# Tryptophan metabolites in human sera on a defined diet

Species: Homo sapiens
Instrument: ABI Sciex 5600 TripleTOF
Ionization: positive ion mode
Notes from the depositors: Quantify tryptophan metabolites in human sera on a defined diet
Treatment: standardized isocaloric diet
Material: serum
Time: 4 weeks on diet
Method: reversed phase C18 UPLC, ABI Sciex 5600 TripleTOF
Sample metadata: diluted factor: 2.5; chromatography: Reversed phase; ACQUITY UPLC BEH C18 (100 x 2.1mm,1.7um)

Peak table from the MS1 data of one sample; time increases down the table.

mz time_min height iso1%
322.310 13.23 4.8e2 -
267.225 13.23 4.2e2 -
279.225 13.23 4.1e2 -
400.817 13.23 3.8e2 -
199.189 13.23 3.3e2 -
363.223 13.23 3.2e2 -
381.783 13.23 3.2e2 -
237.172 13.23 3.1e2 -
467.369 13.23 2.3e2 -
277.209 13.23 2.2e2 -
409.802 13.23 2.0e2 -
485.443 13.26 3.7e2 -
309.240 13.26 3.4e2 -
443.377 13.26 2.4e2 -
311.272 13.26 2.2e2 -
282.310 13.26 2.0e2 -
149.074 13.30 3.8e2 -
341.276 13.30 1.8e2 -
483.316 13.34 7.4e2 -
125.107 13.34 5.2e2 -
312.289 13.34 4.6e2 -
243.237 13.34 3.1e2 -
452.295 13.34 2.8e2 -
445.420 13.34 2.4e2 -
414.281 13.34 1.8e2 -
493.414 13.34 1.4e2 -
281.280 13.38 8.0e2 -
495.893 13.38 7.7e2 -
477.407 13.38 6.3e2 -
417.387 13.38 5.8e2 -
383.352 13.38 5.7e2 -
307.224 13.38 3.7e2 -
371.362 13.38 3.4e2 -
449.414 13.38 3.3e2 -
435.252 13.38 3.1e2 -
276.264 13.38 2.6e2 -
451.430 13.38 2.6e2 -
323.258 13.38 2.2e2 -
392.334 13.42 7.6e2 -
465.361 13.42 6.4e2 60
